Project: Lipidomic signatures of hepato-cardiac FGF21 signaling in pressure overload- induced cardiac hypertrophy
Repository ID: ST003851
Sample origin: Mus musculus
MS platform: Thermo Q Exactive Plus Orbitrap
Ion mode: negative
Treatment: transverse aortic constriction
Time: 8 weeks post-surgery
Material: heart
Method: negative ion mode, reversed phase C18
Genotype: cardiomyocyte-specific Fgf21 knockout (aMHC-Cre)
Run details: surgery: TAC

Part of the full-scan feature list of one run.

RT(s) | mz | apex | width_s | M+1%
566 | 176.858 | 1.2e5 | 7 | -
566 | 695.505 | 6.3e4 | 15 | -
566 | 206.988 | 5.9e4 | 33 | -
566 | 389.006 | 5.8e4 | 18 | -
567 | 1044.858 | 6.4e4 | 26 | 60
569 | 210.848 | 1.5e5 | 6 | -
569 | 399.010 | 6.1e4 | 22 | -
569 | 515.015 | 6.1e4 | 26 | -
569 | 159.893 | 4.0e5 | 13 | -
569 | 917.421 | 2.1e5 | 7 | -
569 | 1486.086 | 1.5e5 | 7 | 75
569 | 914.422 | 1.4e5 | 9 | -
570 | 891.469 | 3.4e5 | 15 | -
570 | 920.421 | 3.0e5 | 7 | 44
570 | 918.422 | 2.4e5 | 7 | 80
570 | 184.858 | 8.6e4 | 15 | -
570 | 474.286 | 8.4e4 | 24 | -
570 | 1143.850 | 7.5e4 | 46 | -
570 | 333.019 | 7.0e4 | 57 | -
570 | 212.845 | 6.6e4 | 19 | -
570 | 467.034 | 5.9e4 | 15 | -
571 | 768.557 | 3.6e5 | 12 | -
571 | 210.848 | 2.0e5 | 8 | -
571 | 265.148 | 1.8e5 | 40 | -
571 | 206.850 | 1.6e5 | 17 | -
571 | 179.856 | 1.3e5 | 19 | -
571 | 916.421 | 9.7e4 | 7 | -
571 | 381.020 | 7.3e4 | 33 | -
571 | 317.007 | 7.0e4 | 14 | -
571 | 655.060 | 6.2e4 | 7 | -
571 | 641.045 | 5.9e4 | 54 | -
572 | 838.597 | 3.5e5 | 11 | 47
572 | 850.469 | 1.7e5 | 8 | -
572 | 761.065 | 7.0e4 | 7 | -
572 | 297.244 | 5.9e4 | 8 | -
573 | 581.527 | 3.5e5 | 24 | -
573 | 922.476 | 2.9e5 | 13 | -
573 | 176.858 | 1.6e5 | 8 | -
573 | 956.433 | 1.0e5 | 9 | -
573 | 495.029 | 7.1e4 | 52 | -
573 | 573.057 | 6.3e4 | 22 | -
573 | 307.002 | 6.2e4 | 25 | -
573 | 221.118 | 5.8e4 | 101 | -
574 | 327.233 | 6.9e4 | 15 | -
574 | 463.023 | 6.7e4 | 32 | -
574 | 547.022 | 6.0e4 | 31 | -
574 | 773.837 | 6.0e4 | 8 | -
575 | 769.560 | 2.3e5 | 10 | 24
575 | 650.447 | 1.2e5 | 7 | -
575 | 851.473 | 9.3e4 | 8 | -
575 | 859.618 | 9.0e4 | 17 | -
575 | 527.035 | 7.5e4 | 57 | -
575 | 331.023 | 7.1e4 | 22 | -
575 | 947.430 | 3.5e5 | 10 | -
575 | 877.477 | 3.0e5 | 10 | 34
575 | 781.558 | 2.1e5 | 11 | -
575 | 925.479 | 1.3e5 | 17 | -
575 | 309.175 | 8.6e4 | 61 | -
575 | 775.252 | 7.2e4 | 10 | -
575 | 521.044 | 6.5e4 | 11 | -
576 | 158.892 | 2.2e5 | 3 | -
576 | 842.533 | 1.9e5 | 15 | 57
576 | 1326.072 | 1.2e5 | 6 | 91
576 | 293.180 | 1.1e5 | 15 | -
576 | 557.025 | 6.7e4 | 14 | -
576 | 753.555 | 6.4e4 | 4 | -
576 | 906.461 | 6.4e4 | 6 | -
577 | 1028.870 | 2.6e5 | 14 | 31
577 | 900.487 | 1.4e5 | 8 | 70
577 | 353.201 | 7.7e4 | 22 | -
577 | 609.039 | 7.2e4 | 31 | -
577 | 367.004 | 7.0e4 | 32 | -
578 | 729.616 | 3.7e5 | 17 | 52
578 | 746.615 | 3.6e5 | 17 | 40
578 | 174.860 | 3.6e5 | 17 | -
578 | 212.849 | 3.3e5 | 16 | -
578 | 159.974 | 3.2e5 | 183 | -
578 | 725.642 | 2.7e5 | 21 | 68
578 | 473.283 | 2.5e5 | 23 | -
578 | 550.521 | 2.0e5 | 10 | 51
578 | 586.498 | 1.9e5 | 7 | -
578 | 176.858 | 1.9e5 | 6 | -
578 | 182.856 | 1.9e5 | 18 | -
578 | 582.530 | 1.4e5 | 23 | -
578 | 150.888 | 1.1e5 | 5 | -
578 | 208.848 | 1.1e5 | 12 | -
578 | 413.026 | 7.9e4 | 21 | -
578 | 551.033 | 7.9e4 | 35 | -
578 | 701.584 | 7.3e4 | 19 | -
578 | 219.004 | 6.5e4 | 175 | -
578 | 519.027 | 6.4e4 | 10 | -
578 | 553.013 | 6.3e4 | 10 | -
578 | 152.996 | 6.3e4 | 107 | -
578 | 445.032 | 6.2e4 | 33 | -
578 | 195.007 | 5.9e4 | 23 | -
578 | 214.851 | 1.3e5 | 17 | -
578 | 726.402 | 1.0e5 | 7 | 69
578 | 181.856 | 9.1e4 | 14 | -
578 | 509.024 | 8.0e4 | 4 | -
578 | 211.846 | 7.8e4 | 14 | -
